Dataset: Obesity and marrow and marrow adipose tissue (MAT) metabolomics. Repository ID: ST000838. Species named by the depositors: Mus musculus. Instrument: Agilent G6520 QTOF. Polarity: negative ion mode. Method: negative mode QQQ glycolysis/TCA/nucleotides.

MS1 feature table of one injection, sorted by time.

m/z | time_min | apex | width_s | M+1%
253.018 | 5.10 | 8.7e2 | 8 | -
212.931 | 5.10 | 7.7e2 | 17 | -
331.103 | 5.12 | 9.0e2 | 20 | -
265.147 | 5.12 | 8.9e2 | 38 | -
215.093 | 5.17 | 1.6e3 | 72 | -
198.956 | 5.17 | 9.5e2 | 35 | -
430.975 | 5.18 | 8.0e2 | 37 | -
311.909 | 5.20 | 9.9e2 | 31 | -
253.221 | 5.20 | 8.7e2 | 10 | -
325.184 | 5.20 | 8.4e2 | 16 | -
289.910 | 5.25 | 1.4e3 | 55 | -
341.034 | 5.27 | 9.7e2 | 29 | -
208.072 | 5.30 | 1.8e3 | 243 | -
250.980 | 5.30 | 9.8e2 | 15 | -
335.907 | 5.30 | 7.7e2 | 43 | -
280.985 | 5.32 | 1.1e3 | 56 | -
263.060 | 5.35 | 1.2e3 | 7 | -
381.092 | 5.35 | 1.1e3 | 16 | -
389.121 | 5.35 | 7.9e2 | 15 | -
212.930 | 5.37 | 8.7e2 | 25 | -
270.900 | 5.38 | 9.3e2 | 27 | -
275.107 | 5.40 | 1.1e3 | 25 | -
330.921 | 5.42 | 1.3e3 | 49 | -
314.908 | 5.42 | 1.0e3 | 28 | -
403.000 | 5.42 | 7.7e2 | 47 | -
250.045 | 5.43 | 9.9e2 | 8 | -
365.891 | 5.43 | 8.6e2 | 95 | -
293.180 | 5.43 | 8.1e2 | 42 | -
332.919 | 5.45 | 8.1e2 | 38 | -
231.090 | 5.47 | 8.6e2 | 9 | -
366.889 | 5.48 | 1.8e3 | 134 | -
341.038 | 5.48 | 1.0e3 | 14 | -
331.099 | 5.48 | 8.5e2 | 11 | -
245.103 | 5.50 | 2.3e3 | 17 | -
119.022 | 5.50 | 1.4e3 | 34 | -
380.978 | 5.50 | 1.3e3 | 251 | -
127.077 | 5.53 | 1.5e3 | 15 | -
259.122 | 5.53 | 9.4e2 | 8 | -
310.904 | 5.57 | 2.4e3 | 177 | -
330.981 | 5.57 | 1.1e3 | 8 | -
250.981 | 5.57 | 9.5e2 | 29 | -
227.203 | 5.58 | 1.6e3 | 73 | -
278.155 | 5.60 | 1.4e3 | 10 | 20
257.930 | 5.60 | 8.6e2 | 6 | -
253.022 | 5.61 | 1.1e3 | 39 | -
230.988 | 5.65 | 1.5e3 | 145 | -
289.911 | 5.65 | 1.1e3 | 51 | -
326.023 | 5.65 | 9.5e2 | 82 | -
199.805 | 5.65 | 8.1e2 | 6 | -
217.030 | 5.66 | 1.9e3 | 42 | -
330.980 | 5.66 | 1.3e3 | 31 | -
280.984 | 5.66 | 1.1e3 | 25 | -
217.071 | 5.68 | 1.2e3 | 22 | -
341.034 | 5.68 | 1.1e3 | 27 | -
180.991 | 5.70 | 1.3e3 | 110 | -
311.911 | 5.70 | 9.2e2 | 8 | -
370.871 | 5.70 | 9.0e2 | 83 | -
143.073 | 5.71 | 1.0e3 | 15 | -
250.039 | 5.71 | 8.3e2 | 10 | -
370.875 | 5.71 | 7.9e2 | 7 | -
111.008 | 5.73 | 9.9e2 | 8 | -
177.043 | 5.75 | 1.3e3 | 115 | -
215.092 | 5.78 | 1.0e3 | 23 | -
101.062 | 5.78 | 9.1e2 | 15 | -
217.071 | 5.80 | 1.2e3 | 13 | -
330.864 | 5.81 | 1.7e3 | 8 | -
368.970 | 5.81 | 9.4e2 | 6 | -
410.841 | 5.81 | 7.9e2 | 6 | -
332.862 | 5.83 | 2.3e3 | 7 | -
370.970 | 5.83 | 9.5e2 | 6 | -
80.918 | 5.83 | 8.0e2 | 6 | -
231.108 | 5.85 | 9.5e2 | 6 | -
254.885 | 5.85 | 8.5e2 | 7 | -
198.957 | 5.85 | 8.0e2 | 11 | -
487.277 | 5.85 | 7.8e2 | 11 | -
193.055 | 5.88 | 1.5e3 | 54 | -
187.098 | 5.88 | 1.1e3 | 7 | -
111.004 | 5.88 | 8.3e2 | 6 | -
285.102 | 5.91 | 1.8e3 | 85 | -
255.826 | 5.93 | 7.8e2 | 32 | -
119.021 | 5.95 | 1.6e3 | 39 | -
145.051 | 5.95 | 8.8e2 | 9 | -
127.041 | 5.96 | 2.0e3 | 8 | -
275.106 | 5.96 | 1.4e3 | 33 | -
177.041 | 5.96 | 1.4e3 | 12 | -
152.003 | 5.96 | 8.3e2 | 7 | -
263.112 | 5.96 | 7.7e2 | 8 | -
231.085 | 5.98 | 7.9e2 | 6 | -
265.149 | 6.00 | 9.4e2 | 43 | -
346.878 | 6.00 | 8.7e2 | 20 | -
402.998 | 6.00 | 8.3e2 | 31 | -
235.044 | 6.00 | 7.9e2 | 10 | -
129.056 | 6.01 | 2.0e3 | 8 | -
311.169 | 6.01 | 9.3e2 | 20 | -
430.976 | 6.03 | 8.2e2 | 109 | -
327.020 | 6.05 | 2.2e3 | 117 | -
215.025 | 6.05 | 9.9e2 | 4 | -
280.989 | 6.05 | 8.3e2 | 8 | -
217.074 | 6.06 | 1.1e3 | 6 | -
116.930 | 6.06 | 7.9e2 | 24 | -
235.049 | 6.08 | 8.3e2 | 12 | -
290.908 | 6.11 | 8.8e2 | 40 | -
143.070 | 6.13 | 8.4e2 | 10 | -
125.046 | 6.15 | 1.2e3 | 13 | -
347.095 | 6.15 | 8.7e2 | 8 | -
268.903 | 6.18 | 1.7e3 | 64 | -
341.034 | 6.18 | 1.3e3 | 104 | -
173.045 | 6.18 | 1.0e3 | 8 | -
212.933 | 6.18 | 8.4e2 | 13 | -
336.898 | 6.20 | 1.7e3 | 8 | -
366.889 | 6.20 | 1.4e3 | 26 | -
326.023 | 6.20 | 1.0e3 | 37 | -
227.103 | 6.21 | 8.3e2 | 10 | -
230.988 | 6.23 | 1.3e3 | 37 | -
250.040 | 6.23 | 1.1e3 | 7 | -
330.977 | 6.24 | 1.1e3 | 17 | -
261.132 | 6.26 | 9.0e2 | 17 | -
253.019 | 6.26 | 9.0e2 | 12 | -
189.042 | 6.28 | 1.0e3 | 13 | -
311.909 | 6.28 | 9.8e2 | 30 | -
389.123 | 6.28 | 8.1e2 | 7 | -
372.137 | 6.33 | 7.7e2 | 11 | -
285.100 | 6.36 | 1.2e3 | 11 | 25
275.109 | 6.38 | 8.0e2 | 16 | -
327.023 | 6.39 | 1.8e3 | 10 | -
265.146 | 6.43 | 9.7e2 | 10 | -
135.895 | 6.44 | 1.4e3 | 29 | -
173.959 | 6.44 | 1.2e3 | 23 | -
501.270 | 6.44 | 8.2e2 | 12 | -
276.051 | 6.46 | 1.7e3 | 22 | -
388.136 | 6.46 | 1.1e3 | 43 | -
330.922 | 6.49 | 2.1e3 | 22 | -
257.930 | 6.49 | 1.3e3 | 13 | -
209.065 | 6.49 | 9.5e2 | 12 | -
245.045 | 6.51 | 1.2e3 | 44 | -
198.956 | 6.51 | 9.5e2 | 40 | -
290.911 | 6.51 | 9.0e2 | 6 | -
329.095 | 6.53 | 2.0e3 | 41 | -
331.103 | 6.53 | 1.6e3 | 44 | -
276.932 | 6.53 | 1.1e3 | 11 | -
211.933 | 6.53 | 1.0e3 | 53 | -
503.272 | 6.53 | 8.9e2 | 36 | -
396.868 | 6.53 | 8.7e2 | 32 | -
330.090 | 6.53 | 8.2e2 | 4 | -
413.114 | 6.53 | 8.0e2 | 10 | -
343.110 | 6.53 | 7.9e2 | 16 | -
288.070 | 6.54 | 1.4e3 | 74 | -
332.918 | 6.54 | 1.2e3 | 19 | -
317.093 | 6.54 | 1.2e3 | 26 | -
125.044 | 6.54 | 1.1e3 | 65 | -
335.904 | 6.54 | 1.0e3 | 18 | -
460.972 | 6.54 | 9.3e2 | 12 | -
434.974 | 6.54 | 8.0e2 | 22 | -
140.036 | 6.54 | 8.0e2 | 15 | -
209.936 | 6.56 | 2.2e3 | 97 | -
311.911 | 6.56 | 1.4e3 | 22 | -
388.134 | 6.56 | 1.1e3 | 88 | -
501.262 | 6.56 | 9.9e2 | 52 | -
338.899 | 6.56 | 9.0e2 | 21 | -
489.276 | 6.56 | 8.3e2 | 24 | -
461.269 | 6.56 | 8.2e2 | 102 | -
389.023 | 6.56 | 8.1e2 | 23 | -
515.275 | 6.56 | 7.7e2 | 23 | -
586.349 | 6.58 | 2.3e3 | 132 | 30
356.997 | 6.58 | 2.0e3 | 22 | -
318.068 | 6.58 | 9.8e2 | 30 | -
365.031 | 6.58 | 9.7e2 | 24 | -
337.899 | 6.58 | 9.3e2 | 23 | -
401.004 | 6.58 | 8.3e2 | 13 | -
372.139 | 6.58 | 8.2e2 | 28 | -
263.058 | 6.59 | 1.7e3 | 15 | -
347.091 | 6.59 | 1.4e3 | 112 | -
297.031 | 6.59 | 1.3e3 | 31 | -
487.282 | 6.59 | 1.2e3 | 113 | -
311.170 | 6.59 | 1.1e3 | 85 | -
389.123 | 6.59 | 8.5e2 | 20 | -
470.257 | 6.61 | 9.7e2 | 57 | -
265.149 | 6.61 | 8.4e2 | 44 | -
205.048 | 6.63 | 9.4e2 | 11 | -
262.060 | 6.64 | 1.5e3 | 12 | -
263.060 | 6.64 | 1.4e3 | 14 | -
230.987 | 6.66 | 1.1e3 | 21 | -
275.105 | 6.66 | 8.0e2 | 27 | -
330.981 | 6.68 | 1.1e3 | 12 | -
119.022 | 6.68 | 1.0e3 | 8 | -
421.228 | 6.69 | 1.0e3 | 106 | -
325.185 | 6.71 | 9.4e2 | 65 | -
217.032 | 6.73 | 1.1e3 | 15 | -
198.955 | 6.74 | 8.8e2 | 30 | -
223.047 | 6.76 | 1.1e3 | 5 | -
186.114 | 6.78 | 1.4e3 | 9 | -
230.988 | 6.78 | 1.4e3 | 40 | -
208.071 | 6.78 | 1.2e3 | 8 | -
209.068 | 6.81 | 1.2e3 | 59 | -
180.991 | 6.84 | 1.2e3 | 63 | -
188.035 | 6.84 | 9.8e2 | 14 | -
144.049 | 6.84 | 8.6e2 | 11 | -
173.958 | 6.86 | 1.3e3 | 41 | -
188.038 | 6.86 | 1.1e3 | 14 | -
144.046 | 6.86 | 8.9e2 | 10 | -
